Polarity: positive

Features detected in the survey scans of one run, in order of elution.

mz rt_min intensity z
512.413 15.49 1.2e2 -
617.575 15.49 1.2e2 -
554.459 15.49 1.0e2 -
625.635 15.49 8.7e1 -
675.658 15.49 6.3e1 -
400.390 15.49 5.4e1 -
270.285 15.49 4.6e1 -
182.974 15.50 2.0e2 -
450.412 15.50 1.9e2 -
527.537 15.50 1.7e2 -
141.968 15.50 1.7e2 -
642.589 15.50 1.6e2 -
541.557 15.50 1.4e2 -
663.652 15.50 9.2e1 -
645.612 15.50 8.9e1 -
145.963 15.50 8.4e1 -
611.635 15.50 7.9e1 -
351.276 15.50 6.5e1 -
716.705 15.50 5.0e1 -
612.563 15.51 1.8e2 -
557.488 15.51 1.4e2 -
676.674 15.51 1.2e2 -
500.519 15.51 1.1e2 -
677.670 15.51 7.6e1 -
639.664 15.51 6.3e1 -
679.686 15.51 6.2e1 -
799.536 15.51 6.0e1 1
653.680 15.51 5.5e1 -
790.588 15.51 5.3e1 -
747.570 15.51 4.7e1 -
545.484 15.52 1.7e2 -
455.443 15.52 1.2e2 -
471.480 15.52 1.1e2 -
686.646 15.52 1.0e2 -
527.432 15.52 9.8e1 -
568.490 15.52 9.5e1 -
472.494 15.52 8.9e1 -
486.413 15.52 8.2e1 -
697.632 15.52 4.8e1 -
341.293 15.52 4.4e1 -
502.439 15.53 1.9e2 -
647.619 15.53 1.2e2 -
658.519 15.53 1.1e2 -
569.481 15.53 7.5e1 -
665.676 15.53 7.5e1 -
457.459 15.53 7.1e1 -
671.628 15.53 6.8e1 -
718.708 15.53 5.8e1 -
413.394 15.53 5.3e1 -
352.302 15.53 4.9e1 -
371.330 15.53 4.2e1 -
595.596 15.53 1.6e2 -
447.375 15.53 1.2e2 -
649.634 15.53 1.2e2 -
596.513 15.53 8.6e1 -
528.561 15.53 8.2e1 -
641.583 15.53 7.7e1 -
380.329 15.53 6.6e1 -
286.911 15.53 5.0e1 -
405.334 15.53 4.5e1 -
424.386 15.54 1.8e2 -
672.637 15.54 1.4e2 -
142.997 15.54 6.4e1 -
683.624 15.54 5.6e1 -
626.574 15.55 1.5e2 -
638.660 15.55 1.5e2 -
423.369 15.55 1.5e2 -
503.446 15.55 1.4e2 -
652.661 15.55 1.3e2 -
585.517 15.55 1.3e2 -
446.380 15.55 9.2e1 -
710.651 15.55 6.5e1 -
716.542 15.55 5.7e1 -
515.543 15.55 4.9e1 -
598.531 15.56 1.9e2 -
613.551 15.56 1.2e2 -
339.277 15.56 5.7e1 -
605.581 15.57 1.6e2 -
656.594 15.57 1.6e2 -
633.619 15.57 1.3e2 -
688.674 15.57 1.1e2 1
425.388 15.57 1.0e2 -
486.406 15.57 9.5e1 -
555.465 15.57 8.0e1 -
444.363 15.57 6.7e1 -
384.362 15.57 5.7e1 -
700.553 15.57 5.3e1 -
664.667 15.58 1.4e2 -
582.501 15.58 1.3e2 -
637.645 15.58 1.2e2 -
141.991 15.58 1.1e2 -
686.658 15.58 1.0e2 -
597.612 15.58 9.8e1 -
412.390 15.58 9.8e1 -
595.484 15.58 6.9e1 -
407.352 15.58 6.8e1 -
429.332 15.58 5.7e1 -
382.349 15.58 5.2e1 -
438.406 15.58 2.0e2 -
529.450 15.58 1.7e2 -
527.545 15.58 1.6e2 -
458.475 15.58 8.5e1 -
394.347 15.58 8.2e1 -
366.319 15.58 8.1e1 -
638.558 15.58 8.0e1 -
158.974 15.58 5.4e1 -
455.347 15.58 5.3e1 -
241.892 15.58 4.8e1 -
381.332 15.58 4.6e1 -
724.665 15.58 4.6e1 -
367.315 15.58 4.6e1 -
638.652 15.59 1.9e2 -
650.656 15.59 1.8e2 -
543.469 15.59 1.4e2 -
141.964 15.59 1.3e2 -
629.587 15.59 8.3e1 -
380.333 15.59 8.0e1 -
616.470 15.59 6.3e1 -
699.639 15.59 5.2e1 -
555.572 15.60 1.3e2 -
440.357 15.60 1.3e2 -
486.504 15.60 1.1e2 -
661.647 15.60 1.1e2 -
666.681 15.60 8.6e1 -
704.706 15.60 7.9e1 -
385.336 15.60 5.2e1 -
621.615 15.61 1.5e2 -
676.675 15.61 1.4e2 -
617.588 15.61 1.3e2 -
670.622 15.61 1.2e2 -
500.425 15.61 1.2e2 -
690.671 15.61 1.1e2 -
703.543 15.61 7.5e1 -
393.328 15.61 7.3e1 -
660.489 15.61 4.3e1 -
467.439 15.62 1.9e2 -
635.631 15.62 1.5e2 -
692.705 15.62 7.9e1 -
702.692 15.62 7.4e1 1
679.691 15.62 5.6e1 -
399.373 15.62 5.4e1 -
619.596 15.63 1.5e2 -
613.542 15.63 1.1e2 -
500.527 15.63 9.8e1 -
611.516 15.63 8.4e1 -
696.625 15.63 8.1e1 -
291.257 15.63 5.2e1 -
701.666 15.63 5.1e1 -
341.938 15.63 4.1e1 -
515.441 15.64 1.2e2 -
141.989 15.64 1.2e2 -
641.593 15.64 9.5e1 -
513.424 15.64 8.7e1 -
583.499 15.64 8.4e1 -
354.310 15.64 7.4e1 -
146.987 15.64 7.0e1 -
625.532 15.64 6.6e1 -
724.674 15.64 5.1e1 -
415.305 15.64 4.9e1 -
338.347 15.64 1.8e2 1
489.423 15.64 1.4e2 -
396.348 15.64 1.3e2 -
527.426 15.64 9.3e1 -
569.473 15.64 8.4e1 -
406.345 15.64 6.4e1 -
790.583 15.64 5.7e1 -
515.536 15.64 4.1e1 -
612.548 15.65 1.8e2 -
442.448 15.65 1.1e2 -
419.342 15.65 9.1e1 -
366.324 15.65 8.6e1 -
384.355 15.65 8.4e1 -
639.670 15.65 7.2e1 -
472.392 15.65 7.0e1 -
351.278 15.65 7.0e1 -
621.620 15.66 1.5e2 -
649.643 15.66 1.3e2 -
597.619 15.66 1.2e2 -
365.293 15.66 6.7e1 -
693.699 15.66 4.8e1 -
430.446 15.66 4.3e1 -
241.896 15.66 4.3e1 -
598.532 15.67 2.0e2 -
591.568 15.67 2.0e2 -
555.563 15.67 1.6e2 -
469.454 15.67 1.6e2 -
595.602 15.67 1.4e2 -
435.371 15.67 1.4e2 -
514.446 15.67 1.3e2 -
678.673 15.67 1.2e2 -
425.382 15.67 1.1e2 -
499.402 15.67 9.4e1 -
700.678 15.67 7.5e1 -
663.474 15.67 5.2e1 -
514.537 15.68 1.2e2 -
582.490 15.68 1.1e2 -
569.590 15.68 1.1e2 -
379.311 15.68 9.3e1 -
397.352 15.68 8.9e1 -
714.678 15.68 6.9e1 -
625.541 15.68 6.9e1 -
395.349 15.68 6.5e1 -
483.363 15.68 5.6e1 -
245.890 15.68 5.1e1 -
389.285 15.68 4.6e1 -
352.302 15.68 4.4e1 -
529.441 15.69 1.7e2 -
698.625 15.69 1.1e2 -
716.562 15.69 1.0e2 -
641.581 15.69 9.3e1 -
243.893 15.69 8.3e1 -
665.662 15.69 8.3e1 -
429.328 15.69 6.4e1 -
514.438 15.69 1.2e2 -
487.402 15.69 1.1e2 -
428.426 15.69 8.3e1 -
477.426 15.70 1.8e2 -
652.640 15.70 1.7e2 -
611.636 15.70 1.0e2 -
666.693 15.70 8.3e1 -
420.360 15.70 8.3e1 -
704.689 15.70 7.9e1 -
689.669 15.70 6.9e1 -
469.362 15.70 6.7e1 -
467.339 15.70 4.3e1 -
654.600 15.71 1.4e2 -
527.435 15.71 1.1e2 -
673.631 15.71 9.9e1 -
700.667 15.71 8.9e1 -
471.375 15.71 8.4e1 -
142.996 15.71 6.0e1 -
488.426 15.72 1.7e2 -
615.549 15.72 1.7e2 -
512.419 15.72 1.3e2 -
663.651 15.72 1.1e2 -
409.358 15.72 9.7e1 -
500.417 15.72 9.5e1 -
768.552 15.72 5.8e1 -
728.696 15.72 5.2e1 -
683.626 15.72 5.1e1 -
531.469 15.73 2.0e2 -
597.615 15.73 1.2e2 -
643.592 15.73 1.1e2 -
661.642 15.73 1.0e2 -
554.461 15.73 1.0e2 -
658.504 15.73 1.0e2 1
624.540 15.73 9.5e1 -
655.592 15.73 7.6e1 -
711.634 15.73 6.4e1 -
653.557 15.73 4.8e1 -
674.651 15.74 1.5e2 1
645.621 15.74 1.1e2 -
701.673 15.74 5.2e1 -
402.302 15.74 4.9e1 -
635.630 15.75 1.5e2 -
141.965 15.75 1.4e2 -
657.590 15.75 1.1e2 -
541.445 15.75 9.7e1 -
677.662 15.75 9.4e1 -
512.410 15.75 9.1e1 -
556.590 15.75 8.7e1 -
486.765 15.75 4.5e1 -
461.388 15.75 1.6e2 -
596.514 15.75 1.4e2 -
668.615 15.75 1.3e2 -
631.596 15.75 1.3e2 -
401.294 15.75 1.1e2 -
406.353 15.75 7.1e1 -
431.345 15.75 7.0e1 -
935.655 15.75 6.1e1 -
700.548 15.75 5.8e1 -
442.342 15.75 5.4e1 -
115.969 15.75 4.3e1 -
436.391 15.76 1.9e2 -
617.583 15.76 1.6e2 -
474.409 15.76 1.4e2 -
583.603 15.76 1.2e2 -
500.528 15.76 1.0e2 1
472.485 15.76 9.7e1 -
407.344 15.76 8.5e1 -
742.557 15.76 6.5e1 -
790.594 15.76 6.2e1 -
382.339 15.76 5.9e1 -
728.579 15.76 5.9e1 -
418.351 15.76 5.6e1 -
375.285 15.76 5.6e1 -
503.439 15.77 1.8e2 -
513.523 15.77 1.6e2 -
363.281 15.77 1.0e2 -
694.616 15.77 6.5e1 -
382.347 15.77 6.2e1 -
470.365 15.77 5.6e1 -
946.650 15.77 5.2e1 -
145.963 15.77 5.2e1 -
443.446 15.77 4.5e1 -
341.933 15.77 4.3e1 -
487.260 15.77 4.2e1 -
529.441 15.78 1.9e2 -
527.540 15.78 1.9e2 -
435.374 15.78 1.6e2 -
485.390 15.78 1.4e2 -
631.594 15.78 1.4e2 -
641.567 15.78 1.3e2 -
500.427 15.78 1.2e2 -
678.687 15.78 1.1e2 -
427.397 15.78 1.1e2 -
223.995 15.78 9.6e1 -
597.507 15.78 9.3e1 -
471.476 15.78 9.0e1 -
396.235 15.78 8.2e1 -
393.227 15.78 8.2e1 -
441.435 15.78 7.9e1 -
706.702 15.78 7.5e1 -
486.266 15.78 6.6e1 -
660.491 15.78 5.1e1 -
373.257 15.78 4.5e1 -
601.552 15.79 1.7e2 -
453.421 15.79 1.6e2 -
455.437 15.79 1.4e2 -
569.481 15.79 9.7e1 -
906.570 15.79 4.5e1 -
667.700 15.79 4.4e1 -
408.932 15.80 1.9e2 -
937.583 15.80 1.7e2 -
475.405 15.80 1.5e2 -
439.403 15.80 1.3e2 -
500.518 15.80 1.3e2 -
651.657 15.80 1.2e2 -
411.370 15.80 1.2e2 -
146.985 15.80 8.8e1 -
497.386 15.80 8.0e1 -
341.291 15.80 7.4e1 -
351.271 15.80 7.3e1 -
718.713 15.80 6.9e1 -
567.454 15.80 6.8e1 -
716.576 15.80 6.5e1 -
354.200 15.80 5.9e1 -
398.219 15.80 4.7e1 -
397.221 15.80 1.9e2 -
406.938 15.80 1.5e2 -
351.279 15.80 8.1e1 -
726.662 15.80 7.4e1 -
953.558 15.80 6.2e1 -
352.298 15.80 5.4e1 -
409.941 15.80 4.7e1 -
615.538 15.81 2.0e2 -
456.458 15.81 1.7e2 -
599.535 15.81 1.6e2 -
528.551 15.81 1.5e2 -
676.675 15.81 1.5e2 -
391.295 15.81 1.4e2 -
486.402 15.81 1.1e2 -
379.314 15.81 1.1e2 -
446.372 15.81 1.1e2 -
377.309 15.81 9.6e1 -
410.931 15.81 9.6e1 -
555.455 15.81 8.2e1 -
441.352 15.81 8.2e1 -
458.473 15.81 7.3e1 -
368.321 15.81 5.9e1 -
395.348 15.81 5.5e1 -
748.592 15.81 4.9e1 -
688.668 15.82 1.5e2 -
583.490 15.82 8.8e1 -
791.590 15.82 5.3e1 -
545.487 15.83 2.0e2 -
488.422 15.83 1.7e2 -
433.357 15.83 1.5e2 -
422.376 15.83 1.4e2 -
499.415 15.83 1.1e2 -
412.392 15.83 9.8e1 -
420.361 15.83 9.1e1 -
472.391 15.83 8.8e1 -
704.699 15.83 8.2e1 -
313.252 15.83 5.9e1 -
336.291 15.83 5.5e1 -
440.364 15.84 1.9e2 -
487.398 15.84 1.6e2 -
543.465 15.84 1.6e2 -
654.613 15.84 1.5e2 -
629.578 15.84 1.1e2 -
668.607 15.84 1.1e2 -
409.363 15.84 1.0e2 -
655.590 15.84 8.0e1 -
357.275 15.84 7.1e1 -
270.288 15.84 4.8e1 -
515.434 15.85 1.3e2 -
556.582 15.85 1.0e2 -
611.530 15.85 9.5e1 -
457.464 15.85 6.5e1 -
383.347 15.85 5.0e1 -
727.670 15.85 4.5e1 -
637.636 15.86 1.4e2 -
613.552 15.86 1.4e2 -
434.377 15.86 1.1e2 -
282.289 15.86 1.1e2 -
186.985 15.86 1.0e2 -
671.602 15.86 9.2e1 -
703.548 15.86 8.5e1 -
570.601 15.86 8.5e1 -
